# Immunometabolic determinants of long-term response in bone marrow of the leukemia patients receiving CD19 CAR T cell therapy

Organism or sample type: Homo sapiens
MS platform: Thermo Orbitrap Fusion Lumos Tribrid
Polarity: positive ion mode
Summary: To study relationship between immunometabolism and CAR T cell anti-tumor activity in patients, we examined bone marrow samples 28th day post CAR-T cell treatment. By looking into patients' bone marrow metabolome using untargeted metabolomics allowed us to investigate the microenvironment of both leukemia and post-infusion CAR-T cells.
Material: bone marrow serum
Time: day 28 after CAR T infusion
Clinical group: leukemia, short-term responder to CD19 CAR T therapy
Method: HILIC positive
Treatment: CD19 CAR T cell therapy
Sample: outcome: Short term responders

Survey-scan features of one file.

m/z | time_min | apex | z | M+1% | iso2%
162.0661 | 3.75 | 6.7e5 | - | - | -
578.2543 | 3.75 | 6.4e5 | - | - | -
152.0706 | 3.75 | 5.4e5 | - | - | -
121.0647 | 3.75 | 4.4e5 | - | - | -
508.3759 | 3.75 | 3.4e5 | - | - | -
251.1853 | 3.75 | 3.1e5 | - | - | -
229.1991 | 3.75 | 2.7e5 | - | - | -
177.0910 | 3.75 | 2.6e5 | - | - | -
113.0458 | 3.75 | 2.5e5 | - | - | -
482.3605 | 3.75 | 2.3e5 | - | - | -
330.2640 | 3.75 | 2.1e5 | - | - | -
308.1437 | 3.76 | 4.2e5 | - | - | -
569.3428 | 3.76 | 2.9e5 | - | - | -
277.1546 | 3.76 | 1.8e5 | - | - | -
338.1577 | 3.77 | 2.7e5 | - | - | -
104.9923 | 3.77 | 2.4e5 | - | - | -
214.1437 | 3.77 | 2.1e5 | - | - | -
664.4573 | 3.77 | 2.0e5 | - | - | -
380.1678 | 3.78 | 5.0e5 | - | - | -
111.0916 | 3.78 | 3.0e5 | - | - | -
716.5221 | 3.78 | 2.5e5 | - | - | -
196.1445 | 3.78 | 2.4e5 | - | - | -
191.1431 | 3.78 | 2.0e5 | - | - | -
379.1744 | 3.78 | 1.9e5 | - | - | -
115.0631 | 3.79 | 6.2e5 | - | - | -
483.3276 | 3.79 | 2.3e5 | - | - | -
207.1239 | 3.79 | 2.2e5 | - | - | -
571.3580 | 3.79 | 1.9e5 | - | - | -
191.1543 | 3.79 | 1.9e5 | - | - | -
122.0712 | 3.80 | 6.7e5 | - | - | -
200.9967 | 3.80 | 2.2e5 | - | - | -
212.1645 | 3.80 | 2.0e5 | - | - | -
310.2016 | 3.80 | 1.9e5 | - | - | -
491.2836 | 3.80 | 1.8e5 | - | - | -
125.0709 | 3.81 | 2.1e6 | - | - | -
86.0600 | 3.81 | 1.0e6 | - | - | -
178.2886 | 3.81 | 8.5e5 | - | - | -
169.0971 | 3.81 | 4.9e5 | - | - | -
92.0369 | 3.81 | 2.5e5 | - | - | -
210.1602 | 3.81 | 1.8e5 | - | - | -
158.1539 | 3.83 | 2.4e5 | - | - | -
126.0743 | 3.84 | 2.4e5 | - | - | -
213.1134 | 3.84 | 1.8e5 | - | - | -
496.3055 | 3.85 | 4.5e5 | - | - | -
142.1226 | 3.85 | 1.8e5 | - | - | -
83.0603 | 3.86 | 2.0e6 | - | - | -
454.2928 | 3.86 | 2.3e5 | - | - | -
499.3850 | 3.87 | 3.2e5 | - | - | -
217.0145 | 3.88 | 2.3e5 | - | - | -
158.1175 | 3.90 | 3.7e5 | - | - | -
86.0600 | 3.91 | 8.5e5 | - | - | -
234.1491 | 3.91 | 2.2e5 | - | - | -
83.0603 | 3.92 | 1.8e6 | - | - | -
178.2869 | 3.93 | 1.1e6 | - | - | -
196.1260 | 3.94 | 1.8e5 | - | - | -
103.1310 | 3.96 | 2.7e5 | - | - | -
114.0440 | 3.97 | 2.6e5 | - | - | -
130.0611 | 3.98 | 3.2e5 | - | - | -
420.1994 | 3.98 | 2.1e5 | - | - | -
527.3798 | 4.00 | 2.7e5 | - | - | -
512.3095 | 4.00 | 1.9e5 | - | - | -
128.0817 | 4.01 | 5.0e5 | - | - | -
152.0221 | 4.01 | 2.0e5 | - | - | -
124.0869 | 4.02 | 1.5e6 | - | - | -
115.0738 | 4.02 | 3.1e5 | - | - | -
178.2877 | 4.02 | 1.5e6 | - | - | -
709.3234 | 4.02 | 2.6e5 | - | - | -
178.2906 | 4.04 | 9.4e5 | - | - | -
213.9914 | 4.04 | 4.5e5 | - | - | -
352.3059 | 4.04 | 2.5e5 | - | - | -
396.0845 | 4.06 | 5.1e5 | - | - | -
378.1695 | 4.07 | 2.7e5 | - | - | -
114.2335 | 4.08 | 6.8e5 | - | - | -
115.3860 | 4.08 | 4.0e5 | - | - | -
543.3278 | 4.08 | 1.9e5 | - | - | -
181.0528 | 4.09 | 5.7e5 | - | - | -
229.1308 | 4.09 | 4.8e5 | - | - | -
235.9734 | 4.09 | 3.4e5 | - | - | -
98.9841 | 4.10 | 2.8e5 | - | - | -
114.0788 | 4.11 | 1.0e6 | - | - | -
637.4295 | 4.11 | 6.7e5 | 1 | 41 | -
291.0453 | 4.11 | 4.7e5 | - | - | -
115.3860 | 4.11 | 4.0e5 | - | - | -
478.3281 | 4.11 | 3.3e5 | - | - | -
533.2544 | 4.11 | 2.6e5 | - | - | -
657.3988 | 4.11 | 2.4e5 | - | - | -
283.0255 | 4.12 | 6.5e5 | - | - | -
114.1393 | 4.12 | 4.1e5 | - | - | -
112.7687 | 4.12 | 4.0e5 | - | - | -
114.0343 | 4.12 | 2.8e5 | - | - | -
483.3281 | 4.12 | 2.6e5 | - | - | -
114.0559 | 4.14 | 9.0e5 | - | - | -
227.1385 | 4.14 | 5.5e5 | - | - | -
274.2744 | 4.14 | 2.2e5 | - | - | -
114.0775 | 4.15 | 1.2e6 | - | - | -
113.8989 | 4.15 | 7.7e5 | - | - | -
196.1445 | 4.15 | 2.1e5 | - | - | -
499.3854 | 4.15 | 1.9e5 | - | - | -
609.3986 | 4.16 | 1.9e6 | - | - | -
112.7700 | 4.16 | 3.7e5 | - | - | -
